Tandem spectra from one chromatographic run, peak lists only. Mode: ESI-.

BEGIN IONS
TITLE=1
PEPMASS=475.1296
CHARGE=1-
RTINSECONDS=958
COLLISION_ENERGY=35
305.060 100
343.068 36
END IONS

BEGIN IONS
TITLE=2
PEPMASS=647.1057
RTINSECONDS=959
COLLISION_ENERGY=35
247.023 2
265.162 10
283.191 4
305.090 14
306.871 2
379.277 5
397.213 19
415.301 26
454.360 3
511.361 4
513.036 8
514.339 3
529.343 13
537.207 3
555.042 3
573.458 3
586.484 24
587.391 79
605.338 100
615.250 39
628.794 3
END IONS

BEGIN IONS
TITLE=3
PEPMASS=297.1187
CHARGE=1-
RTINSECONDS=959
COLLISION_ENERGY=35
181.149 5
251.125 100
253.096 3
END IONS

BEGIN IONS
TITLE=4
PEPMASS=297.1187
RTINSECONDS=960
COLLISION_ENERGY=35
181.224 3
226.949 3
251.090 100
253.102 3
END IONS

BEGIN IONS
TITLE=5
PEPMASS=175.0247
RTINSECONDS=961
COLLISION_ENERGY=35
58.957 2
71.017 8
72.921 2
84.928 5
86.985 2
100.977 3
112.993 8
114.893 100
126.932 2
131.005 3
END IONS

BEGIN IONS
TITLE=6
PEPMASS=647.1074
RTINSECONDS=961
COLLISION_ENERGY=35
245.062 5
247.172 3
265.095 11
283.224 6
305.026 4
379.104 8
397.135 11
415.218 10
470.871 3
484.930 2
493.387 3
511.162 5
512.948 6
514.215 12
515.179 3
529.259 6
537.259 2
555.317 7
568.378 4
573.344 9
586.010 13
587.242 63
605.220 100
615.282 27
629.422 14
END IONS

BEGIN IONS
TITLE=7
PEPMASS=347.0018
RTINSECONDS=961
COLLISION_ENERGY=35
114.977 3
132.999 8
174.916 100
191.077 17
243.029 4
329.035 4
END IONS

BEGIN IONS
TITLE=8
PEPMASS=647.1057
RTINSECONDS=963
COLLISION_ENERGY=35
215.122 2
263.149 4
265.032 14
283.069 7
305.008 7
345.356 2
379.194 5
397.280 22
415.264 30
436.316 3
470.861 6
512.865 10
514.123 7
515.258 3
529.455 4
537.517 3
555.380 8
568.402 4
573.358 13
585.180 2
586.223 19
587.372 85
597.195 4
603.562 2
605.367 100
615.287 38
629.347 4
END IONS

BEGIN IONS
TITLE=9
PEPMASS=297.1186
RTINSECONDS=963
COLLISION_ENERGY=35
179.072 3
181.113 3
251.095 100
253.022 5
269.332 3
END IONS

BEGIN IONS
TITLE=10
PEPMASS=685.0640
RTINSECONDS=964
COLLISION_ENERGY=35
303.016 4
321.070 8
343.022 32
344.968 6
363.116 4
521.311 22
539.116 4
581.187 22
625.324 6
667.181 100
END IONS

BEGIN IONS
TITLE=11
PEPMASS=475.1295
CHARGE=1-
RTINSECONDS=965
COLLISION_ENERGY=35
133.983 12
176.929 9
191.129 21
222.166 4
341.116 19
342.046 16
344.918 16
359.067 12
378.179 7
403.086 28
413.804 30
430.188 19
434.350 27
440.384 3
452.991 7
458.021 100
END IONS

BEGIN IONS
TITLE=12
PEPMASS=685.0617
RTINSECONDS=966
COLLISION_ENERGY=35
302.990 4
321.013 6
343.051 39
345.247 5
363.213 3
509.290 2
521.184 26
539.210 11
581.276 24
625.178 12
667.185 100
667.793 3
END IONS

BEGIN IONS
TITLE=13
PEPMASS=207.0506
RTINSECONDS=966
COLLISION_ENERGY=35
71.026 5
101.004 4
112.974 4
116.985 4
131.010 3
142.946 2
158.966 4
160.956 100
162.992 3
175.045 5
END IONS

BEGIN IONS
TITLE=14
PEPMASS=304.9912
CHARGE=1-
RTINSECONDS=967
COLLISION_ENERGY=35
114.967 7
132.908 100
END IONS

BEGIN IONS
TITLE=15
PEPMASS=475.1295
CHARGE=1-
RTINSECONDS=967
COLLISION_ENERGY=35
191.072 37
297.884 26
299.972 53
340.986 37
341.785 100
360.256 15
372.024 18
388.105 21
411.974 22
414.826 19
415.893 59
430.151 32
431.718 37
432.411 12
440.217 20
456.394 28
END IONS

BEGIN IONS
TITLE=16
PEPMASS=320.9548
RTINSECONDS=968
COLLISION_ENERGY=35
204.951 5
247.001 4
260.928 100
275.773 6
276.989 3
302.968 8
END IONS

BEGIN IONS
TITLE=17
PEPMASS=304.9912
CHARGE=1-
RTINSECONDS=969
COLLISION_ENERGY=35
114.956 8
132.926 100
245.050 2
END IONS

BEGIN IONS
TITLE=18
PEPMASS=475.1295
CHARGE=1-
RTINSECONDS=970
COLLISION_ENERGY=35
222.906 5
304.921 6
305.908 15
334.396 11
338.347 8
342.030 100
353.340 11
378.078 80
409.502 6
412.174 7
412.776 20
429.886 40
431.494 6
457.689 5
END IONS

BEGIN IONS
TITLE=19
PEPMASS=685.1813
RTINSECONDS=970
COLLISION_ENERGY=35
303.188 6
321.026 12
343.058 46
345.071 3
363.220 6
521.296 28
539.074 10
581.313 20
625.241 12
667.242 100
END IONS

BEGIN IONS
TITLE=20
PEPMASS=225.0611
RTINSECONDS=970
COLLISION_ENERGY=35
179.048 100
189.131 2
END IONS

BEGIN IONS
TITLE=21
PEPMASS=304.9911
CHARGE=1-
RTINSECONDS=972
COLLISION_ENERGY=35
114.984 8
132.961 100
244.950 2
END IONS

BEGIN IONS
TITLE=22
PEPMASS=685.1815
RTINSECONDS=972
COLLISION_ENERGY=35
216.971 4
303.172 8
321.056 4
343.038 33
345.020 6
363.105 6
437.365 3
479.159 2
521.162 19
539.136 10
581.296 17
625.323 10
667.212 100
END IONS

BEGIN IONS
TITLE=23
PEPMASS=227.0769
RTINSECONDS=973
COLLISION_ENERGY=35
127.010 3
155.011 3
162.813 4
165.124 7
168.945 3
181.007 100
191.052 2
209.021 14
END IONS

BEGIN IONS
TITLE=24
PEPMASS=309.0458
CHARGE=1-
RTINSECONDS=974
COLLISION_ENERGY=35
114.977 6
127.975 2
132.920 100
162.092 3
175.054 19
179.007 3
254.052 21
255.128 5
272.102 18
273.089 5
290.106 17
291.043 31
END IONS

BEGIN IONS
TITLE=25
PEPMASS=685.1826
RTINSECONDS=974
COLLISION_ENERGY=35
217.089 2
303.166 6
321.193 8
343.057 45
345.100 7
363.207 6
479.057 3
521.279 18
539.133 11
581.252 26
625.242 14
667.227 100
END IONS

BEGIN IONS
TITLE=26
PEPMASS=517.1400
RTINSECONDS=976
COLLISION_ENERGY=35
191.103 29
345.287 26
376.288 23
377.038 18
382.260 67
383.106 65
401.210 38
414.126 24
454.833 13
485.500 50
499.140 100
END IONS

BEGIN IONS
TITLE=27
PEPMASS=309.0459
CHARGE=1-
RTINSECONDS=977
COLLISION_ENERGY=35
114.945 6
133.010 100
162.067 2
174.994 15
179.024 2
254.144 16
255.216 5
272.085 17
273.141 9
290.098 13
291.116 37
END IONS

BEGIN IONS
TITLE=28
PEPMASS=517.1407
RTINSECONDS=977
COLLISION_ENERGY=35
174.069 39
191.077 6
337.268 5
341.321 16
342.869 8
355.201 39
382.925 100
400.900 22
405.048 21
445.097 17
457.419 13
485.280 11
END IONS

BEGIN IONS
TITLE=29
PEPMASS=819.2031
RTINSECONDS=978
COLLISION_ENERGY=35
477.243 2
627.284 2
645.608 3
647.301 100
685.315 5
END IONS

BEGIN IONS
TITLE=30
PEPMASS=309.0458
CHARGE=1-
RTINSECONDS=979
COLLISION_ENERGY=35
114.847 6
127.966 3
132.909 100
143.038 2
162.024 2
175.044 17
179.090 5
254.109 20
255.127 5
272.127 26
273.183 3
290.125 18
291.126 37
END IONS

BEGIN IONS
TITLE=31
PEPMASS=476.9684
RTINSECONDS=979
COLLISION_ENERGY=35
305.076 100
343.007 40
END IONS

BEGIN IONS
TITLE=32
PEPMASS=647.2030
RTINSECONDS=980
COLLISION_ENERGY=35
247.038 4
265.206 22
283.175 8
305.085 8
317.319 2
379.227 8
397.274 17
415.236 26
471.118 3
485.266 3
511.135 3
513.057 6
514.451 4
515.228 4
529.443 9
555.318 3
567.423 3
569.413 2
573.124 7
585.430 3
586.442 4
587.419 75
597.287 6
605.303 100
615.327 47
618.754 3
629.158 5
END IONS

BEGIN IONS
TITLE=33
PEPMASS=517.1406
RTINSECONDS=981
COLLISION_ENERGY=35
206.764 18
307.278 40
319.197 29
323.058 51
342.899 8
380.835 45
382.912 100
387.063 29
393.242 12
401.049 53
457.365 97
499.367 27
END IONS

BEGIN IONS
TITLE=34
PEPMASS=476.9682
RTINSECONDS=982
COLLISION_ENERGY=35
305.088 100
343.070 39
459.072 2
END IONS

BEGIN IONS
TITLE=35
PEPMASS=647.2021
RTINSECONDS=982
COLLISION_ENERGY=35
203.190 2
245.018 6
262.930 2
265.164 11
283.259 5
305.108 15
379.110 7
397.274 16
415.331 25
435.329 3
493.285 4
511.246 3
513.077 8
514.102 3
529.099 7
555.187 5
561.122 3
569.325 3
573.462 10
586.231 2
587.343 75
597.363 3
605.294 100
615.303 57
629.169 6
END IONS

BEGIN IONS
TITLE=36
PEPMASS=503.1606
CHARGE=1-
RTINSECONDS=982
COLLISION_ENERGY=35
191.093 5
249.108 3
288.730 3
323.370 8
327.010 68
330.986 16
351.083 4
366.736 4
369.086 100
370.826 5
405.149 7
431.145 8
456.790 3
459.117 2
485.119 10
496.751 25
END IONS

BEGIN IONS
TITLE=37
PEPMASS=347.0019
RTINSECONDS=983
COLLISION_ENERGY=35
114.966 5
133.016 10
174.935 100
191.065 9
329.035 3
END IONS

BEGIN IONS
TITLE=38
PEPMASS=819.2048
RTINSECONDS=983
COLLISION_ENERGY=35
645.232 4
647.309 100
END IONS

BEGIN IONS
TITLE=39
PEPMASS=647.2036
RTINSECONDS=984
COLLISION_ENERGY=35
226.935 2
244.981 6
247.006 3
262.912 4
265.192 10
283.157 8
305.067 12
349.194 2
379.163 5
397.235 22
415.258 33
438.946 2
453.289 3
457.296 4
469.800 3
511.349 4
513.047 3
529.374 7
555.348 7
573.401 5
586.757 11
587.395 59
597.190 3
605.322 100
615.368 53
629.213 4
END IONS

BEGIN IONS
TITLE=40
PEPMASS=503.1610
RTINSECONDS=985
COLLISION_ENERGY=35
174.944 7
241.245 3
243.125 14
273.140 3
274.114 5
288.912 9
323.164 9
327.007 100
328.900 3
331.072 30
367.264 3
369.100 30
405.187 4
415.197 22
457.111 8
459.048 18
END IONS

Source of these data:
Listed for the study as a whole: Petroselinum crispum, blank sample
Acquired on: LTQ-FT (Thermo Fisher Scientific)
This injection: treatment: cultivation shelf grown, 34S labeled; tissue: shoot; organism: Petroselinum crispum; cultivar: Paramount
Study: LC-MS analysis of parsley
Accession: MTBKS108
